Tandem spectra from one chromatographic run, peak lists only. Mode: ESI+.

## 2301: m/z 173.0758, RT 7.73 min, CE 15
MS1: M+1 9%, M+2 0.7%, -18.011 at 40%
113.0531, 999; 93.9655, 759; 173.0768, 611; 112.9500, 426

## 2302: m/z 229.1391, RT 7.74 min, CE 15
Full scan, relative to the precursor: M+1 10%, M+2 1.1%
229.1402, 999; 151.1994, 268; 148.9898, 163; 213.1142, 142; 177.8973, 132; 128.9048, 119; 142.0962, 112; 174.7944, 105
72.9486, 87; 173.9232, 81; 114.0289, 75; 119.0609, 75; 115.0481, 71; 164.9224, 71; 107.8516, 68; 178.0330, 64
162.8488, 54

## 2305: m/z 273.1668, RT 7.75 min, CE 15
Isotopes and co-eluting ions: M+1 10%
273.1672, 999; 191.9210, 44; 190.9104, 41; 231.0125, 38; 186.0176, 34; 183.1970, 23; 151.0102, 20; 205.2406, 18
121.0207, 18; 235.0430, 15; 189.0822, 15; 253.7755, 15; 111.1336, 14; 205.0298, 14; 177.1230, 13; 204.7943, 13
267.2592, 13; 163.1057, 11; 131.9105, 11; 138.1470, 11; 266.9449, 11; 111.8843, 8; 148.9050, 7

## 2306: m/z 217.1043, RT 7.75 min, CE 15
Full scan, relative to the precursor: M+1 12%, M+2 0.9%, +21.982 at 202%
155.0660, 999; 111.0359, 242; 201.8479, 242; 83.0416, 196; 127.0688, 172; 151.9595, 136; 197.7752, 131; 217.1036, 100
99.0392, 98; 192.1857, 86; 93.0263, 80; 69.0259, 69; 211.0297, 64; 82.9552, 62; 173.0717, 61; 183.1339, 61
205.7771, 59; 112.9834, 51; 84.0457, 50; 55.0456, 48; 199.0942, 47; 128.0714, 44; 130.9173, 42; 137.0293, 42
105.0111, 31; 82.0659, 30; 129.1209, 23; 177.9958, 23

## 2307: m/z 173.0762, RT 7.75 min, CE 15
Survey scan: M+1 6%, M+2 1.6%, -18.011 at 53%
155.0674, 999; 108.9208, 700; 101.0515, 299; 159.0986, 291; 160.1076, 275; 120.0709, 228; 146.0875, 134

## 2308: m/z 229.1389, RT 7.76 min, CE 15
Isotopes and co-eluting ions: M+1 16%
229.1390, 999; 104.9391, 140; 132.9159, 136; 192.8001, 81

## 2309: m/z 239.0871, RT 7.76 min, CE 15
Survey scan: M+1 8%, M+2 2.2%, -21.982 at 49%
239.0867, 999; 136.0129, 437; 92.8573, 422; 140.9149, 221; 123.0004, 215; 220.8285, 192; 130.8958, 155; 132.0092, 155
136.9270, 111; 137.0370, 111; 145.0153, 111; 235.8597, 104

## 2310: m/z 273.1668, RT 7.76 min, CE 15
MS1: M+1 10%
273.1667, 999; 222.2842, 50; 185.0673, 32; 119.0785, 23; 203.1573, 21; 201.0382, 19; 173.8598, 18; 115.0269, 17
126.8707, 15; 235.0463, 14; 136.9487, 13; 229.0947, 13; 149.9082, 12; 98.9774, 10; 188.9038, 10

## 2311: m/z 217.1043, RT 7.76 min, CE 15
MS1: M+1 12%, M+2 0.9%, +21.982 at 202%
155.0633, 999; 83.0423, 809; 111.0379, 552; 178.0456, 366; 173.0773, 350; 115.9462, 326; 127.0720, 289; 157.0673, 226
127.0674, 164; 162.1064, 149; 129.1216, 131; 156.0692, 122; 91.0406, 118; 93.0268, 109; 113.0509, 109; 137.0535, 100
69.0265, 99; 173.0712, 45

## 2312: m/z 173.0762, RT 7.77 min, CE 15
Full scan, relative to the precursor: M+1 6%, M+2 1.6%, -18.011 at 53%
127.0731, 999; 99.0359, 841; 155.0673, 701; 112.9531, 579; 145.0811, 508; 115.0676, 491; 111.0375, 438; 158.0922, 436
61.9386, 421; 131.0662, 421; 113.9558, 368

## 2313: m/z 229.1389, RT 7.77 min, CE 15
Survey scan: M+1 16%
229.1398, 999; 216.0895, 179; 128.9386, 145; 168.9209, 141; 150.9109, 129; 132.8981, 97; 128.0473, 91; 216.0412, 91
198.0267, 47

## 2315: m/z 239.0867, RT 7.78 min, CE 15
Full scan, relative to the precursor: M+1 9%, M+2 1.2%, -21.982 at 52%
100.1308, 999; 111.9754, 768; 53.0656, 728; 232.9219, 441; 224.7567, 429; 158.9825, 370; 198.9683, 295; 214.8778, 244
105.0624, 236; 59.0442, 228; 167.0331, 228; 190.2004, 224; 188.9286, 209; 127.0088, 205; 110.8682, 201; 184.7777, 201
194.1326, 189; 221.9507, 189; 160.8280, 185; 156.8821, 177; 210.1926, 177; 169.9984, 165; 177.0561, 165; 234.2797, 157
113.0601, 150; 235.0496, 150; 56.9989, 142; 130.0196, 138; 178.0124, 130; 214.1554, 126; 198.8328, 102; 111.1412, 98
165.9204, 98; 192.9731, 94; 127.8643, 87; 197.0847, 82

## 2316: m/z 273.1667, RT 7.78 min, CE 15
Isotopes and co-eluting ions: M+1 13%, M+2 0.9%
273.1680, 999; 240.9303, 100; 219.1817, 42; 195.0261, 42; 201.8789, 39; 132.0490, 27; 146.9099, 25; 94.0579, 23
215.0144, 21; 132.8955, 18; 191.9391, 16; 237.9714, 16; 171.0802, 14; 191.1200, 11; 185.8401, 11

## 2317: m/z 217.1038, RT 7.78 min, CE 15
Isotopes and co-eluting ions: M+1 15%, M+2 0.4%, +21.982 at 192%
111.0379, 999; 101.0524, 375; 137.0370, 325; 155.0643, 303; 91.0482, 264; 113.9558, 235; 217.1001, 197; 109.8703, 187
174.0703, 178; 173.0653, 168; 155.8757, 139; 177.1255, 139; 156.0678, 129; 138.0393, 125; 129.0480, 120; 131.0650, 110
142.1075, 101; 201.0859, 82; 134.0449, 72; 155.1017, 72; 188.1655, 72; 212.8337, 72; 137.0314, 69; 113.0508, 67
113.9811, 67

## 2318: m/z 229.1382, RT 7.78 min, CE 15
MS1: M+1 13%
229.1394, 999; 128.9378, 92; 112.8910, 75; 174.1230, 73; 176.0605, 67; 216.0310, 46; 135.9854, 44; 169.0234, 42
199.1090, 38; 143.0649, 34

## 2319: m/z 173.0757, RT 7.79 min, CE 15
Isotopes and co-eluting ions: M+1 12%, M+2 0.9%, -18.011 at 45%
77.9637, 999; 129.0758, 903; 111.0375, 650; 137.0361, 445; 137.0575, 229

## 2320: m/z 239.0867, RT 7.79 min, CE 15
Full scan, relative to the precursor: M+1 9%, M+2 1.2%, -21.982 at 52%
174.0528, 999; 208.8058, 804; 157.0359, 781; 114.9464, 609; 96.9542, 425; 187.0173, 425; 239.0886, 356; 220.0659, 310
136.8672, 172

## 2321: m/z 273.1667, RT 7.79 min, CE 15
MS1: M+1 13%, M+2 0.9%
273.1651, 999; 151.0315, 69; 208.9252, 50; 257.1659, 45; 158.8092, 40; 175.0035, 40; 80.9587, 37; 222.1077, 36
229.0791, 36; 169.9310, 33; 161.8769, 28; 166.0568, 27; 188.0031, 27; 82.9731, 26; 257.1120, 25; 128.9024, 16
146.9149, 16

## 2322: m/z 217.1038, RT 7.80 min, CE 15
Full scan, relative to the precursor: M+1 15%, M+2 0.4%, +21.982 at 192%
155.0647, 999; 83.0428, 694; 111.0379, 413; 153.0854, 277; 156.0693, 267; 217.1001, 194; 173.0781, 177; 137.0350, 166
101.0539, 149; 127.0697, 135; 105.8983, 83; 171.0271, 66; 112.9857, 61; 55.0469, 55

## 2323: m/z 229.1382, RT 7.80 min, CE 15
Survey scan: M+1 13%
229.1415, 999; 81.0641, 720; 229.1369, 650; 171.0726, 383; 172.0804, 311; 202.0808, 273; 173.9463, 169; 172.9274, 149
150.9074, 143; 132.9069, 130; 189.2250, 104; 121.0938, 97

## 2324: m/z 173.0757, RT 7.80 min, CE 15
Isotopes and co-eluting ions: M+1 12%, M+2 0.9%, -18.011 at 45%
142.0614, 999; 143.0661, 698; 93.0242, 604; 157.0387, 604; 71.9233, 442

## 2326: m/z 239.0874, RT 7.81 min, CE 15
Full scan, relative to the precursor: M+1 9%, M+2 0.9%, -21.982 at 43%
94.8992, 999; 147.9554, 964; 131.1274, 918; 208.0155, 895; 231.1495, 813; 180.0314, 697; 78.9955, 685; 232.1749, 685
167.8991, 662; 205.9834, 639; 158.8599, 627; 181.8495, 558; 235.8746, 558; 72.9701, 488; 232.9333, 465; 210.9608, 453
191.7773, 441; 138.8717, 430; 63.0531, 380; 189.0633, 372; 93.9497, 337; 168.9238, 325; 135.8854, 302; 152.8029, 279
155.0784, 279; 204.9702, 279; 106.0127, 267; 88.9580, 244; 196.2325, 244; 50.0590, 232; 68.0238, 221; 156.1274, 221
167.1999, 221; 135.1514, 209; 224.1968, 209; 83.1121, 186

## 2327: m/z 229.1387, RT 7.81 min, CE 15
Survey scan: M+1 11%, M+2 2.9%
229.1404, 999; 147.1604, 313; 56.9581, 290; 178.0697, 290; 207.9431, 272; 215.0447, 260; 215.0657, 189; 194.0949, 171
144.0744, 166; 84.0758, 160; 65.0291, 130; 218.9947, 89

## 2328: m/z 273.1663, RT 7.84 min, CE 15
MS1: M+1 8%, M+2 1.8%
273.1645, 999; 215.0894, 350; 145.9062, 167; 133.0970, 158; 193.0692, 146; 128.9386, 129; 132.8957, 129; 174.9018, 100
145.0341, 87; 202.0417, 75; 184.9274, 67

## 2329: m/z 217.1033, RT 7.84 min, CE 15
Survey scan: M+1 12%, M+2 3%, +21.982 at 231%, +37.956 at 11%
155.0627, 999; 136.9237, 622; 173.0747, 488; 121.0590, 479; 139.0023, 373; 105.0630, 345; 84.0437, 285; 111.0378, 249
143.0659, 230; 137.0349, 191

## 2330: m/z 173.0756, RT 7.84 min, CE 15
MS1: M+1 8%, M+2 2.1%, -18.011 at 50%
130.0568, 999; 88.0129, 746; 97.9620, 543; 113.9850, 493; 133.0627, 493; 118.0559, 466; 144.0799, 253

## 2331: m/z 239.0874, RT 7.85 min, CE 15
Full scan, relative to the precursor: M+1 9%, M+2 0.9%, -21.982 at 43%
239.0846, 999; 200.9328, 892; 105.0647, 785; 137.9595, 714; 112.8413, 696; 142.0702, 589; 156.8961, 320

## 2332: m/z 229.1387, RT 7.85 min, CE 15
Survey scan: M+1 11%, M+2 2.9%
229.1374, 999; 159.0408, 338; 180.0827, 244; 156.1896, 170; 151.0025, 130; 148.9278, 90; 213.1041, 70; 182.2200, 67
131.9177, 63; 143.0788, 63; 127.9364, 57; 157.0588, 57

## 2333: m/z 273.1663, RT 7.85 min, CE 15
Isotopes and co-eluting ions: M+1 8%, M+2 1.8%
273.1661, 999; 170.0677, 101; 265.9395, 95; 176.0656, 87; 148.9075, 73; 136.1330, 67; 100.9420, 54; 135.1118, 46
152.9028, 46; 253.0583, 46; 172.8601, 42; 128.8646, 36; 235.8801, 34; 152.0516, 30

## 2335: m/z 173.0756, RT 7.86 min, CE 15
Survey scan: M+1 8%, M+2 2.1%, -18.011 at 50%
142.0743, 999; 73.9299, 820

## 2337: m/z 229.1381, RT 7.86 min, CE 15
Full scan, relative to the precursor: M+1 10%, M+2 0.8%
229.1389, 999; 137.1495, 380; 56.0001, 373; 89.0433, 318; 114.9129, 197; 92.9945, 194; 78.0847, 179; 159.1009, 161
146.0948, 154; 205.1588, 150; 145.9871, 146; 146.1018, 143; 55.9853, 128; 192.0612, 121; 219.1201, 121; 130.8598, 117
192.2146, 106; 57.9836, 102; 189.9330, 99; 104.1308, 95; 141.0367, 95; 116.9822, 91; 129.9014, 91; 180.1952, 91
188.1120, 91; 105.9566, 83; 92.9772, 80; 60.9513, 77; 144.9736, 77; 185.1214, 73; 191.9353, 73; 150.8653, 70
57.0459, 66; 216.1355, 62; 152.8713, 55; 167.8630, 51

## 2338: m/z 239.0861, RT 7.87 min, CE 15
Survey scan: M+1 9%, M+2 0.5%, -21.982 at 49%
197.0419, 999; 100.9609, 806; 174.9020, 518; 177.0152, 481; 167.0648, 470; 199.0755, 447; 140.9532, 421; 164.8927, 397
221.9056, 373; 108.0184, 349; 110.8979, 325; 157.0598, 241; 137.0353, 180; 208.8757, 180; 199.0689, 149

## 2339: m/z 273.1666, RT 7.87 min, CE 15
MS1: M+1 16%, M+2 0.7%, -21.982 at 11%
273.1660, 999; 270.3373, 201; 111.9782, 141; 202.0626, 113; 180.1876, 111; 109.0262, 108; 261.0598, 82; 157.8954, 81
200.0853, 76; 86.0148, 73; 214.9085, 52; 147.9236, 49; 233.1989, 41; 150.9103, 26; 171.9523, 26; 102.0140, 23

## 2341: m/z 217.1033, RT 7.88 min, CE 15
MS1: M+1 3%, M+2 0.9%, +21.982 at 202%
171.8570, 999; 155.0635, 957; 78.9476, 915; 145.0915, 900; 143.9415, 859; 179.9852, 746; 200.1279, 647; 111.0391, 535
127.0683, 464; 131.9736, 450; 135.0865, 324; 97.9655, 310; 137.8944, 310; 133.0619, 211

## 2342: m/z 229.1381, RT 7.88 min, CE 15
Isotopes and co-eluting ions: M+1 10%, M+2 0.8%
229.1404, 999; 201.1765, 248; 129.8926, 95; 106.0575, 92; 150.9092, 66; 109.0556, 48

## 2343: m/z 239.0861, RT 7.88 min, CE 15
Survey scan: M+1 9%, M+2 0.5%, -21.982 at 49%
223.0830, 999; 239.0868, 511; 181.0254, 488; 195.1141, 488; 169.8996, 422; 199.8671, 333

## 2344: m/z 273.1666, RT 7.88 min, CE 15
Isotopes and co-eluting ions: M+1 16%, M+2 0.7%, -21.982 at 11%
273.1676, 999; 192.0555, 112; 130.9009, 108; 214.8840, 108; 253.0551, 92; 195.0315, 88; 237.1083, 84; 134.0547, 68
231.0489, 68; 128.0595, 64; 235.0429, 55; 112.9159, 48; 183.1126, 46; 79.0214, 46; 67.0467, 44; 195.0607, 40
257.1361, 33; 236.1258, 31; 136.9080, 28; 157.0153, 26

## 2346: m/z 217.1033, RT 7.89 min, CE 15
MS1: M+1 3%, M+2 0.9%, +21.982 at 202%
128.0587, 999; 193.0918, 984; 136.9258, 925; 155.0667, 872; 141.0037, 735; 155.0623, 728; 119.0808, 602; 145.0955, 558
130.0708, 470; 146.0910, 426; 174.0815, 426; 83.0428, 408; 135.0729, 338; 111.0400, 323; 217.1025, 294; 203.0300, 279
137.9175, 220

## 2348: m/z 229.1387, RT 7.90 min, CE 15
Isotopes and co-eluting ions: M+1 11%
229.1388, 999; 227.0792, 290; 108.1322, 252; 122.8719, 252; 119.1114, 243; 217.1929, 219; 104.9483, 205; 177.0489, 201
116.9272, 187; 226.1689, 182; 118.9617, 177; 119.9099, 177; 186.9392, 159; 207.7628, 149; 123.9646, 145; 127.0006, 135
136.0229, 131; 181.1725, 126; 63.9214, 117; 148.9039, 117; 203.0781, 117; 177.8920, 107; 61.0387, 103; 69.0249, 98
99.9616, 93; 150.8985, 93; 197.7688, 93; 61.8924, 89; 80.9692, 89; 147.9994, 89; 102.8933, 84; 180.1841, 79
115.0476, 75; 132.8989, 70; 144.8537, 70; 205.8405, 65

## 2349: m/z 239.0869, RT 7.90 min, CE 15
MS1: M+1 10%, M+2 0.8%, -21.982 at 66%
141.0678, 999; 220.1303, 888; 237.2483, 726; 116.8550, 464; 223.2598, 373; 167.0511, 343; 137.9329, 272; 58.9766, 242
225.1876, 222; 83.8690, 202; 193.1982, 192; 126.9993, 161

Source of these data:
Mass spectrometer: Waters SYNAPT G2-S
